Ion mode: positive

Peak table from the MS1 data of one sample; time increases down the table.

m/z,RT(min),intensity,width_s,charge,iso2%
1580.438,0.95,4.7e1,3,-,-
382.615,0.95,3.6e1,5,-,-
338.085,0.95,2.4e1,4,-,-
397.029,0.96,1.9e1,3,-,-
157.008,0.96,1.8e1,5,-,-
799.110,0.96,7.6e1,7,-,-
1202.223,0.96,5.0e1,4,-,-
775.122,0.96,3.0e1,4,-,-
806.157,0.96,2.6e1,7,-,-
1141.212,0.97,6.7e1,7,-,-
861.098,0.98,4.5e1,4,-,-
777.098,0.98,3.3e1,4,-,-
1239.155,0.99,8.1e1,6,-,-
861.114,0.99,4.5e1,8,-,-
1221.199,0.99,2.1e1,5,-,-
454.996,1.00,7.5e1,3,-,-
518.989,1.00,5.4e1,8,-,-
169.006,1.00,3.8e1,4,-,-
553.053,1.00,3.8e1,7,-,-
456.997,1.00,3.3e1,7,-,-
1201.204,1.01,7.4e1,5,-,-
1581.259,1.01,4.2e1,4,-,-
174.885,1.01,1.9e1,5,-,-
455.002,1.02,7.0e1,7,-,-
491.168,1.02,3.3e1,4,-,-
433.006,1.03,2.7e1,3,-,-
743.172,1.03,2.2e1,3,-,-
175.112,1.03,2.0e1,5,-,-
509.024,1.04,2.1e1,3,-,-
1178.231,1.04,1.7e1,4,-,-
514.127,1.04,1.6e1,4,-,-
776.103,1.05,5.2e1,5,1,-
279.038,1.05,3.8e1,6,-,-
836.104,1.05,3.7e1,10,-,-
247.042,1.05,2.3e1,5,-,-
343.114,1.05,1.8e1,5,-,-
163.054,1.05,1.6e1,8,-,-
525.653,1.05,1.6e1,5,-,-
837.114,1.06,5.4e1,6,-,-
275.985,1.06,5.1e1,5,-,-
